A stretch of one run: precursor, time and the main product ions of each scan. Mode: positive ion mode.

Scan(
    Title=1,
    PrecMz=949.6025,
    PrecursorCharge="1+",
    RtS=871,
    mz_array=[671.3982,670.7169,875.6269,672.3288,931.7111],
    intensity_array=[100,19,16,9,4]
)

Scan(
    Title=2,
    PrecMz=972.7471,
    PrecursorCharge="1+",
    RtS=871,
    mz_array=[954.8849,955.9625,953.8636],
    intensity_array=[100,19,19]
)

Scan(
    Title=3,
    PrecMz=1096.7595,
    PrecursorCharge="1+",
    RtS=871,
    mz_array=[661.3929,1078.8258,1096.7695,643.4199,675.3693,657.4066,592.4476,1038.8507,625.5132,1060.8304],
    intensity_array=[100,51,45,44,17,6,6,4,4,4]
)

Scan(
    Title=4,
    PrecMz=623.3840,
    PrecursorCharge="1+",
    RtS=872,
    mz_array=[511.2598,455.1976,567.3226,399.1349],
    intensity_array=[100,61,21,9]
)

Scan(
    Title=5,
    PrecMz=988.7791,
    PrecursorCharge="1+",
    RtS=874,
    mz_array=[698.6866,699.6848,970.8583,971.8533],
    intensity_array=[100,34,17,4]
)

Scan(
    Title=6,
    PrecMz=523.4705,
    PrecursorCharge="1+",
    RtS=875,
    mz_array=[523.4666,505.4240,207.1214,455.3118,123.0461,225.1380,504.7584,137.0518,151.1420,467.2939],
    intensity_array=[100,40,12,10,8,8,8,7,5,5]
)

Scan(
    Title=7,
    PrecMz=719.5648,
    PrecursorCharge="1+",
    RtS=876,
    mz_array=[606.4829,701.6237,588.5363,245.1360,475.4083,358.2861,700.7639,691.5355,683.6272,578.6228],
    intensity_array=[100,34,15,13,11,10,10,4,4,3]
)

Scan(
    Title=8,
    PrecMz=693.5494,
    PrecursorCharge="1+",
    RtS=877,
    mz_array=[421.3781,449.3727,245.1855,199.1801,435.3935,463.3883,227.1749,675.5746,132.1015,336.2893],
    intensity_array=[100,73,27,21,17,13,11,9,8,6]
)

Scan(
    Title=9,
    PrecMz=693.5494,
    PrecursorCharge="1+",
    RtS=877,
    mz_array=[580.4392,675.5513,562.4344,245.1049,358.2134,449.3609,674.6854,657.6367,227.0808,594.5082],
    intensity_array=[100,34,20,18,14,10,10,4,3,3]
)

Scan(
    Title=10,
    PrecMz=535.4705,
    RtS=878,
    mz_array=[467.2707,517.4119,299.2086,399.2252,237.1426,411.2791,343.1768,341.1749,465.2768,479.3903],
    intensity_array=[100,35,19,11,10,10,8,8,5,4]
)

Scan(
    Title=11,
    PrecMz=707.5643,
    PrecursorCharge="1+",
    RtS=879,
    mz_array=[594.5587,689.6287,593.9564,576.5490,245.1714,463.4293,358.2533,688.7271,679.5259,566.5709],
    intensity_array=[100,23,15,13,12,9,8,7,6,3]
)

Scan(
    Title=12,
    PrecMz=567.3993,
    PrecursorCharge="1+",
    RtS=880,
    mz_array=[549.4576,499.3786,511.3469,427.3243,548.5422,363.2230,295.1347,498.4335,510.6096,531.4737],
    intensity_array=[100,98,77,74,68,44,21,15,11,10]
)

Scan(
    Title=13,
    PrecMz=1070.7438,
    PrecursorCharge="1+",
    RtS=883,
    mz_array=[1070.7384,479.3828,643.3794,564.4727,625.3663,201.1231,592.4672,382.3657,173.1284,410.3620],
    intensity_array=[100,62,53,50,39,24,24,23,21,19]
)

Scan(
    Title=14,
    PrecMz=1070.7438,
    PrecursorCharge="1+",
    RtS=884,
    mz_array=[661.3886,643.3726,1052.7261,592.4271,625.4352,905.7276],
    intensity_array=[100,39,30,5,4,4]
)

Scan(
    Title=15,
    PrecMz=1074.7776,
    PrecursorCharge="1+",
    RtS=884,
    mz_array=[654.6209,942.7797,1056.7946,1038.8197,622.6208,750.6906,786.6642,1042.7880,768.6771,928.8141],
    intensity_array=[100,21,15,12,12,11,9,6,4,4]
)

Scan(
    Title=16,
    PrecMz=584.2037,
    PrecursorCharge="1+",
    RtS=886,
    mz_array=[535.1735,534.3757,237.0475,239.0450,238.0545,566.5554,565.4797,373.1212,533.3871],
    intensity_array=[100,25,19,12,8,7,6,5,4]
)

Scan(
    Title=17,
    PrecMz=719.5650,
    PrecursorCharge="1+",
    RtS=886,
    mz_array=[606.4862,701.6065,588.4852,245.1629,358.2664,475.4125,700.7603,683.6450,227.1373,620.5664],
    intensity_array=[100,33,21,17,14,13,13,4,4,3]
)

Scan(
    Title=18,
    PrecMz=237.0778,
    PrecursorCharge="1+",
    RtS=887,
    mz_array=[219.1635,201.1699,195.0303,207.1482,167.1587,139.1443,111.1180,208.0776,194.0396,191.1829],
    intensity_array=[100,34,27,11,8,8,7,6,6,5]
)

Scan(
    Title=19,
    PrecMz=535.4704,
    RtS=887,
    mz_array=[467.3225,299.2218,517.4437,237.0477,239.0430,411.2318,343.1683,399.2603,238.0287,341.2184],
    intensity_array=[100,75,33,24,13,12,12,11,8,8]
)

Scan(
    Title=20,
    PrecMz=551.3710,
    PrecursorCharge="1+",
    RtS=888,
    mz_array=[483.3570,533.4484,495.3004,425.2899,347.1826,532.5188,482.5690,427.3109,515.5021,415.3914],
    intensity_array=[100,94,69,51,26,22,12,9,7,7]
)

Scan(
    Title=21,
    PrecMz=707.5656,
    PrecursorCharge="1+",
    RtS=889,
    mz_array=[594.4721,245.1492,576.4670,689.5853,358.2357,463.3941,481.3802],
    intensity_array=[100,15,14,12,9,9,3]
)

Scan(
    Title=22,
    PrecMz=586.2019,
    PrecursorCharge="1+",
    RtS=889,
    mz_array=[239.0755,237.0787,238.0793,240.0760,241.0718,313.0944],
    intensity_array=[100,65,43,22,19,8]
)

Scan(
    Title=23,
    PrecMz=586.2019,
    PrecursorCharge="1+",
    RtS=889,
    mz_array=[537.1658,239.0402,536.3222,237.0338,238.0353,568.5849,240.0331,241.0433],
    intensity_array=[100,14,13,9,5,5,4,3]
)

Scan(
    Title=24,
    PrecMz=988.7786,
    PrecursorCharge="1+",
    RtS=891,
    mz_array=[970.9263,698.6687],
    intensity_array=[100,44]
)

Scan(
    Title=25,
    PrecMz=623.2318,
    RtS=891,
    mz_array=[605.5539,604.6432,567.4201,565.4702,587.5746,312.3512,555.4282,399.3513,577.5494,595.6077],
    intensity_array=[100,45,37,27,11,9,8,4,4,4]
)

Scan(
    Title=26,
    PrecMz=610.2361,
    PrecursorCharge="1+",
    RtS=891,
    mz_array=[592.5524,591.5445,533.1109,567.6189,574.5778,578.5054,573.6984,554.4651,582.4814,593.5615],
    intensity_array=[100,53,14,7,7,5,5,5,4,4]
)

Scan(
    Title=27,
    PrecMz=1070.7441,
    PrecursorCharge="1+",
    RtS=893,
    mz_array=[647.3795,661.4202,1052.7957,629.3568,643.4961,1011.8172,905.7169,611.4778,578.3689,1034.7512],
    intensity_array=[100,72,65,46,34,10,6,6,5,5]
)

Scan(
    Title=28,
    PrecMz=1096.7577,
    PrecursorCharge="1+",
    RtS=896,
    mz_array=[661.3848,643.3938,1078.7571,592.4156,625.4317,931.7117],
    intensity_array=[100,47,31,5,5,3]
)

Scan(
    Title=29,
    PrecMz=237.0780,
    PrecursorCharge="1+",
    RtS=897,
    mz_array=[219.2020,194.9854,58.9987,181.0529,161.0663],
    intensity_array=[100,29,15,7,4]
)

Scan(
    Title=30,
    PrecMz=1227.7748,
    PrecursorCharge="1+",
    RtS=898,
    mz_array=[1099.5876,952.6622,826.5017,1209.8564,839.5992,713.4674,692.3489,951.9917,536.3325,850.7516],
    intensity_array=[100,63,53,23,17,13,12,10,10,4]
)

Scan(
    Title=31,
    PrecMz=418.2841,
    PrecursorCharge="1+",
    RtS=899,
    mz_array=[400.4032,399.4448,152.9905,390.3600,401.2706,402.2505,389.4521,193.0886,154.0053,376.3360],
    intensity_array=[100,69,57,48,37,27,24,22,13,12]
)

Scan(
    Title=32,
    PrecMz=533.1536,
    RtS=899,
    mz_array=[237.0128,515.4638,311.0437,487.4955,514.5028,465.3080,279.1933],
    intensity_array=[100,42,25,19,15,11,4]
)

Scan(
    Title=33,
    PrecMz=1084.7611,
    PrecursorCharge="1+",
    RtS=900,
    mz_array=[661.4307,1066.8182,675.4509,657.5133,643.4290,689.4474,671.5211,919.8217,647.5701,606.5067],
    intensity_array=[100,62,57,22,21,15,7,7,6,5]
)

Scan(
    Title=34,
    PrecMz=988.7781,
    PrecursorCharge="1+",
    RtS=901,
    mz_array=[988.7756,143.0701,111.0436,115.0750],
    intensity_array=[100,2,1,1]
)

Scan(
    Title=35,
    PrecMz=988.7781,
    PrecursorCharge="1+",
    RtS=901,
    mz_array=[970.8856],
    intensity_array=[100]
)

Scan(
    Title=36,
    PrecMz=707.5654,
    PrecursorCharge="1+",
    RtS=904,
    mz_array=[594.4954,576.4916,689.6093,245.1566,358.2713,463.4105,227.1406,688.6641],
    intensity_array=[100,24,21,19,18,15,5,4]
)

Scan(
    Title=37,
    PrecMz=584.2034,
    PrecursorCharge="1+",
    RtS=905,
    mz_array=[535.1031,236.9993,566.5020,239.0251,565.4753,238.0123,373.0931],
    intensity_array=[100,15,13,11,7,6,4]
)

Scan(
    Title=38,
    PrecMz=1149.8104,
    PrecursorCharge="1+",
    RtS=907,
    mz_array=[1149.8162,1131.7233,1132.7013,1081.7611,1061.7424,1113.7550,627.5092,1023.8674,1117.7800,1079.8599],
    intensity_array=[100,21,6,4,3,2,2,2,2,2]
)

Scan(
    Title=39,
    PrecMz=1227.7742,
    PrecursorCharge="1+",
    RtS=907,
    mz_array=[1099.6711,952.6887,826.5659,1209.8014,713.4387,839.6621,536.3807,692.6175,861.4847,1191.9310],
    intensity_array=[100,63,48,31,17,13,10,7,4,3]
)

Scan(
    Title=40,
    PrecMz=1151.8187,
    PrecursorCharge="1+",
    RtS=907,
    mz_array=[1133.7937,1119.9353,1120.9075,1107.9662,1105.8547,934.0639,1091.7423,1093.8640,1089.9524,934.8221],
    intensity_array=[100,14,8,8,7,7,6,6,6,6]
)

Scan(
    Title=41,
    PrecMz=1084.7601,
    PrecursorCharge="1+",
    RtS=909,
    mz_array=[661.4111,643.4843,1066.8040,625.4738,919.8515],
    intensity_array=[100,25,15,4,4]
)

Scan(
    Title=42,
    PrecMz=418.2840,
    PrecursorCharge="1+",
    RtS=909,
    mz_array=[400.3204,153.0060,390.2949,401.3358,399.4051,362.2053,389.4170,192.9759,154.0155,402.2794],
    intensity_array=[100,60,55,54,42,22,21,20,16,15]
)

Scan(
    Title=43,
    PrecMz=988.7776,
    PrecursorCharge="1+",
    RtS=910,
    mz_array=[988.7762,143.0700,111.0437],
    intensity_array=[100,2,1]
)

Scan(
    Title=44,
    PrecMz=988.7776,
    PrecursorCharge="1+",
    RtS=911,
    mz_array=[970.9853],
    intensity_array=[100]
)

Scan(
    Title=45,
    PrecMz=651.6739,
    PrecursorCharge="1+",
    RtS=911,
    mz_array=[326.3151,633.5324,609.5895,510.4984,591.5226,583.4754],
    intensity_array=[100,34,11,8,5,3]
)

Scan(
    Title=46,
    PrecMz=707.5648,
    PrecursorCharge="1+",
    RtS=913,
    mz_array=[435.3935,463.3880,245.1854,199.1801,227.1748,665.5811,689.5106,350.3051,132.1015,164.0925],
    intensity_array=[100,50,22,21,8,8,7,7,6,5]
)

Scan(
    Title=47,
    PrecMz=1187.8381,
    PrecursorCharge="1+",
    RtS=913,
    mz_array=[495.1316,146.9459,1136.0078,1018.7134,375.2065,363.8504,635.9936,120.0083,1104.7772,495.5886],
    intensity_array=[100,97,96,96,84,83,82,82,82,81]
)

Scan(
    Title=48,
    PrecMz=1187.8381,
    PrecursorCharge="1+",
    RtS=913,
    mz_array=[1169.8134,1155.8273,1170.8807,1152.0602,909.4528,1118.8180,1143.8865,1133.8773,1127.6753,1141.9052],
    intensity_array=[100,16,9,9,9,9,8,6,5,5]
)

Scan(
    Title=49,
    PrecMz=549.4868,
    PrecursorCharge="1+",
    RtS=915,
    mz_array=[481.3199,531.4916,299.2496,251.1996,530.7223,425.3154,413.2551,341.2183,493.3290,357.1825],
    intensity_array=[100,45,21,16,12,11,11,9,7,7]
)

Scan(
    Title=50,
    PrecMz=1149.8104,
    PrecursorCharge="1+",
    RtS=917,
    mz_array=[1131.7863,1117.7639,728.4720,1113.7823,1078.9441,1132.8900,1011.6022,1119.8721,562.1813,854.1659],
    intensity_array=[100,13,13,13,9,8,7,7,7,6]
)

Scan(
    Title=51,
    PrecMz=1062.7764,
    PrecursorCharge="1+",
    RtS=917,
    mz_array=[609.3944,505.3991,590.4873,591.3853,618.4840,314.2061,408.3829,296.1957,201.1229,627.4037],
    intensity_array=[100,82,64,48,40,38,36,35,31,30]
)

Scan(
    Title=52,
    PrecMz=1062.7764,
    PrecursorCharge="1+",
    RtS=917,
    mz_array=[627.4124,609.3806,1044.8030,931.7152,558.4270,591.3722],
    intensity_array=[100,42,33,5,5,3]
)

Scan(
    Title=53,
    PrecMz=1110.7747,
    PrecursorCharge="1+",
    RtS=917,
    mz_array=[661.3833,1092.8721,643.4387,1052.6885,629.5219,945.8250,675.4496,625.4156,1066.9633,628.5004],
    intensity_array=[100,45,23,10,5,4,4,4,3,3]
)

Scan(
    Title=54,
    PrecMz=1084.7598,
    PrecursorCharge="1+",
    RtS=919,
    mz_array=[661.3951,1066.7672,643.4439,675.4817,657.4432,919.7231,1040.7709],
    intensity_array=[100,28,26,22,11,7,4]
)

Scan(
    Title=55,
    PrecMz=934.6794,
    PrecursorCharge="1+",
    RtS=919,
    mz_array=[537.5270,916.5859,727.6162,917.6107,519.4415,536.8953,381.1426,726.6857,501.4804],
    intensity_array=[100,16,12,10,8,8,7,4,4]
)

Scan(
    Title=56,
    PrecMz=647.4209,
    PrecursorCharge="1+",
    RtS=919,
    mz_array=[591.4103,535.3321,629.5737,479.2736,628.6523,423.2166,579.4710],
    intensity_array=[100,31,30,22,6,5,3]
)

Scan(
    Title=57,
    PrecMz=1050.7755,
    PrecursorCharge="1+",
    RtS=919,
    mz_array=[132.1014,1050.7666,578.4861],
    intensity_array=[100,23,4]
)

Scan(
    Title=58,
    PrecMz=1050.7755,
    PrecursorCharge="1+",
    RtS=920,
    mz_array=[627.3928,1032.7742,609.3437,919.7933,1033.6830,1014.8063],
    intensity_array=[100,33,17,5,5,3]
)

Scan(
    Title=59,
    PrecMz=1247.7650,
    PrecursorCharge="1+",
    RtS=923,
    mz_array=[1099.7152,952.5365,846.4761,1229.7798,1099.0382,839.6846,733.4349,692.3896,556.3036,1215.9272],
    intensity_array=[100,98,62,32,25,21,12,11,11,6]
)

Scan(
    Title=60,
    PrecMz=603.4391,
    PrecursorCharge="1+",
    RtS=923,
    mz_array=[535.3568,585.4821,467.3190,479.3099,411.2679,409.2931,353.3056,533.4573,584.5029],
    intensity_array=[100,27,10,9,7,7,5,4,4]
)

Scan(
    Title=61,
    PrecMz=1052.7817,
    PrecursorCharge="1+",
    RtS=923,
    mz_array=[132.1015,726.5201,795.3847,657.6624,665.2792,94.8798,107.0068,967.5326,226.8242],
    intensity_array=[100,29,18,17,15,14,13,12,11]
)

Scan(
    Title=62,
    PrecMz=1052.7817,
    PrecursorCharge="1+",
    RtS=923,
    mz_array=[628.4700,1034.8036,629.4261,627.4814,1035.7531,610.4910,611.4111,1016.8267,609.4716,1024.4412],
    intensity_array=[100,84,83,34,16,13,13,12,12,4]
)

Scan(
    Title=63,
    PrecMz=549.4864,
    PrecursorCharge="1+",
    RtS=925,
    mz_array=[481.2860,549.4901,531.4807,299.2285,251.2099,413.2080,425.2903,341.1781,237.1369,530.6343],
    intensity_array=[100,62,53,24,14,12,10,9,8,8]
)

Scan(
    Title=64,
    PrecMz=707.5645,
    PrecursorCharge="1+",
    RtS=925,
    mz_array=[435.3935,463.3878,199.1800,245.1853,227.1749,132.1015,350.3041,563.5114,368.3142,200.1638],
    intensity_array=[100,62,32,30,12,11,9,6,6,5]
)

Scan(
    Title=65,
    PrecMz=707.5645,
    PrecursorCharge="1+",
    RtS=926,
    mz_array=[594.4659,689.6225,576.5148,245.1402,358.2572,463.3934,688.7250,679.6119,481.4064],
    intensity_array=[100,27,15,14,9,9,7,4,3]
)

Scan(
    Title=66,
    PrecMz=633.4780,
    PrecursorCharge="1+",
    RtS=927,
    mz_array=[615.5745,565.3563,349.1972,331.1729,614.7635,509.2850,597.5258,577.4374,591.5033,497.3433],
    intensity_array=[100,35,20,15,13,13,12,10,9,6]
)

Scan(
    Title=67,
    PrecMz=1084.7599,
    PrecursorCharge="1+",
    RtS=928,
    mz_array=[1084.7544,578.4886,396.3851,493.3919,625.3680,1012.6339,1052.6321,955.3810,197.2533,484.0733],
    intensity_array=[100,18,10,8,8,7,7,7,7,7]
)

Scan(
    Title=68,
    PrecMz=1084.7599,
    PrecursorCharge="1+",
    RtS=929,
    mz_array=[661.3964,643.4000,1066.8167,1084.7715,675.3608,592.3357,625.5053,919.8107,679.3786],
    intensity_array=[100,43,20,8,5,5,4,4,3]
)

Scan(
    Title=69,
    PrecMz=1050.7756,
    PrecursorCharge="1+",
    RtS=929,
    mz_array=[627.4123,1032.8513,609.4653,990.9731],
    intensity_array=[100,27,24,3]
)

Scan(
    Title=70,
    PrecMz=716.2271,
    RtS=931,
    mz_array=[355.0693,680.6171,662.6068,237.0786,341.0166,282.2784,429.0877,698.6288,184.0730,353.3404],
    intensity_array=[100,58,46,43,37,29,29,26,26,18]
)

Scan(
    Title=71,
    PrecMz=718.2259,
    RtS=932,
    mz_array=[357.0672,355.0689,237.0786,356.0686,431.0860,343.0148,164.0927,184.0733,681.6186,341.0167],
    intensity_array=[100,81,55,55,42,37,35,31,29,28]
)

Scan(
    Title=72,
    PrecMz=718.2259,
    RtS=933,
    mz_array=[669.2020,683.1065,699.6174,431.0913,700.5983,447.0959,430.0775,429.0417,357.0671,445.0734],
    intensity_array=[100,70,69,64,49,37,28,26,18,17]
)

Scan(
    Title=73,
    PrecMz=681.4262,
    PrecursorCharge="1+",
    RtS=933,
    mz_array=[513.2390,569.3014,537.2751,535.2958,591.3591,481.2129,593.3377,647.4209,639.5665,457.1765],
    intensity_array=[100,62,33,23,23,17,15,15,13,12]
)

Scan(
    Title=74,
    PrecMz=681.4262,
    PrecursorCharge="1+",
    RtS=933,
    mz_array=[625.3851,569.3739,663.6089,647.4857,662.6667,626.1140,591.4535],
    intensity_array=[100,16,15,11,5,4,3]
)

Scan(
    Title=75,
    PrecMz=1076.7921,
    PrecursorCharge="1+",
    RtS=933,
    mz_array=[627.4101,1058.8442,609.4229,1040.8990,1059.9122,945.9243,656.6304],
    intensity_array=[100,31,16,5,5,3,3]
)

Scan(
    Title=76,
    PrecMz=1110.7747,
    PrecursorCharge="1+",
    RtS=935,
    mz_array=[661.4183,643.4070,1092.7808,675.4968,625.3855,592.3571,945.7662],
    intensity_array=[100,44,26,7,5,5,5]
)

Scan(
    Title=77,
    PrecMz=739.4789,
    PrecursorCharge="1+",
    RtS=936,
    mz_array=[721.6371,720.6661,681.6763,703.6884,707.6888,693.6744,694.6591,722.5860,427.3399,702.7803],
    intensity_array=[100,51,29,17,13,11,9,8,6,5]
)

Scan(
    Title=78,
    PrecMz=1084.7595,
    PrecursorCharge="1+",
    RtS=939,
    mz_array=[661.3764,643.3839,1066.7772,625.3339,592.4399,919.6879],
    intensity_array=[100,38,20,5,5,4]
)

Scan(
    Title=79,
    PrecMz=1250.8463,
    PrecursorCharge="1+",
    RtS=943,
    mz_array=[1232.8291,1164.9547,837.5423,1233.6301,1214.9028,827.5167,955.7027,1076.7709,1197.9932,1215.8206],
    intensity_array=[100,33,21,13,11,11,5,5,5,4]
)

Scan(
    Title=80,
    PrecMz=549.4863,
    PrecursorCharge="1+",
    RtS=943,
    mz_array=[481.3382,549.4946,531.4670,423.2988,425.2617,493.3441,237.1827,299.2184,341.1912,239.1637],
    intensity_array=[100,64,37,36,24,21,17,13,10,9]
)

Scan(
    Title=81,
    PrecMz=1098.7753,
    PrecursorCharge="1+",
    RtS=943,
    mz_array=[661.4241,689.4154,1080.8542,643.3825,671.4485,675.5075,933.7347,804.5150,1066.7977],
    intensity_array=[100,32,29,20,9,7,5,4,4]
)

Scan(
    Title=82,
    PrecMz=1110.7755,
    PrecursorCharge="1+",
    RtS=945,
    mz_array=[661.3954,643.3786,1092.9077,592.2922,675.4238,625.4318,1052.9011],
    intensity_array=[100,39,30,5,5,4,4]
)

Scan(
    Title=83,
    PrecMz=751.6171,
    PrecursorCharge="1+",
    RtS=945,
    mz_array=[647.6614,709.6875,733.6951,665.6420,629.6606,605.7072,691.7118,732.7520,648.5059],
    intensity_array=[100,47,45,42,21,10,4,4,3]
)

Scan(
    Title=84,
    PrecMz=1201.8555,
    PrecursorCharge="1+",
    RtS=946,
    mz_array=[931.5232,1183.6979,983.2509,529.3267,654.6931,270.0056,203.8079,432.2516,390.8239,726.4686],
    intensity_array=[100,95,92,91,90,89,89,86,84,83]
)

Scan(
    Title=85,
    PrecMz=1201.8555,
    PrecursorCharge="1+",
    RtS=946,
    mz_array=[1183.7571,1169.9320,1165.9729,1084.7031,1184.5994,923.5151,1157.9463,1185.5276,1133.8522,1117.9578],
    intensity_array=[100,20,20,12,9,9,7,7,6,6]
)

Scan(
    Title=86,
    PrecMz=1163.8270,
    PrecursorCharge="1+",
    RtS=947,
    mz_array=[1145.9803,1131.9490,1119.9158,1127.8898,1094.7291,1147.0360,1095.5410,1135.9221,1087.8112,1025.8986],
    intensity_array=[100,14,12,11,11,9,7,6,4,4]
)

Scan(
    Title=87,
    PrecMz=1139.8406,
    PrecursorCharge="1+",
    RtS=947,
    mz_array=[1139.8419,1091.6974,259.2146,260.0524,675.6965,124.0319,100.1098,130.0754,447.2202,616.0187],
    intensity_array=[100,6,5,5,5,5,5,5,5,4]
)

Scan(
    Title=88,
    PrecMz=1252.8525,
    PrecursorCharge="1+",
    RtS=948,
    mz_array=[1235.0331,1192.9686,1221.1210,1216.8215,838.6183,1184.3741,676.6064,839.5766,870.8832,1194.9382],
    intensity_array=[100,24,14,12,7,6,6,5,5,5]
)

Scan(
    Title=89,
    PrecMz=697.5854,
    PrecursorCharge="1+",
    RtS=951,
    mz_array=[648.5626,679.6693,630.5894,566.4319,250.1489,678.9232,680.6006,498.3922,661.6599,649.3122],
    intensity_array=[100,28,15,10,10,9,8,7,5,4]
)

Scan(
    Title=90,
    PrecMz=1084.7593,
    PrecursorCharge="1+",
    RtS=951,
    mz_array=[1084.7485,493.3967,578.4830,204.1238,643.3859,681.2471,437.7281,487.7178,200.0709,398.2540],
    intensity_array=[100,17,11,9,8,7,7,7,7,7]
)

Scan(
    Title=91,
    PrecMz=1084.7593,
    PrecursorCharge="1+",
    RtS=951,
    mz_array=[661.3983,643.4018,1066.7576,633.3661,919.6979,625.4650,615.4216,592.4401],
    intensity_array=[100,40,25,4,4,4,4,4]
)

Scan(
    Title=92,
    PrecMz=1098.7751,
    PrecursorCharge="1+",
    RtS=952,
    mz_array=[661.4821,675.4552,1080.8300,689.4509,671.5071,657.4460,643.5239,1062.9554,898.7818,766.7542],
    intensity_array=[100,80,78,37,19,15,13,12,10,10]
)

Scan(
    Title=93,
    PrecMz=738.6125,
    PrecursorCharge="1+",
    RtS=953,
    mz_array=[720.5918,719.5767,680.5920,721.6302,702.6207,679.3610],
    intensity_array=[100,17,7,7,6,4]
)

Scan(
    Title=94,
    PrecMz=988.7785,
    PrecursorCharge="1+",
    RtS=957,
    mz_array=[970.9084],
    intensity_array=[100]
)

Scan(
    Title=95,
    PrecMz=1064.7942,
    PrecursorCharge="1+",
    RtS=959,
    mz_array=[627.4019,1046.7612,609.3082,641.4163,1047.6733,623.2458,640.4686,926.7019,996.7189,1028.7379],
    intensity_array=[100,74,26,13,13,7,7,6,6,6]
)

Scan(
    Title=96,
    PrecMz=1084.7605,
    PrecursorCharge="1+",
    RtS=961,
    mz_array=[661.4299,643.4254,1066.7631,592.4623,625.4018,919.8586],
    intensity_array=[100,38,21,5,4,3]
)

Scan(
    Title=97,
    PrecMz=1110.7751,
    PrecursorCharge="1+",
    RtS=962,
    mz_array=[661.3961,643.3973,1092.7540,592.3822,945.7363,625.3827,662.0468,675.4307],
    intensity_array=[100,47,23,5,4,4,3,3]
)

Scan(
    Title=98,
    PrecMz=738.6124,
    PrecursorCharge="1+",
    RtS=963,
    mz_array=[720.5984,738.6226,719.6887,721.5732,702.6840,692.7587,680.6161,693.7036,412.3912,549.4639],
    intensity_array=[100,46,25,18,7,6,6,5,5,5]
)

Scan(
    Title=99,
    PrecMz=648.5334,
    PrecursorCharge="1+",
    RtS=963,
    mz_array=[630.5220,592.3979,250.1455,507.4857,606.4386,538.4524,631.4030,524.4806,536.4853,591.3134],
    intensity_array=[100,65,19,13,12,10,9,9,8,8]
)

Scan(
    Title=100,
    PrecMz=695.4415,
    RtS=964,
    mz_array=[639.3789,583.3168,591.3584,647.4205,527.2542,695.4392,535.2957,471.1915,509.2435,565.3076],
    intensity_array=[100,90,52,48,40,37,28,12,11,6]
)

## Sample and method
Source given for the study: soil microbial community
Instrument: LTQ Orbitrap Velos Pro
Sample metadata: material: arid grassland soil; treatment: rewetting with water to 19% gravimetric water; time: 90 min after wet-up; method: LC-MS/MS positive mode, reversed-phase lipidomics
Project: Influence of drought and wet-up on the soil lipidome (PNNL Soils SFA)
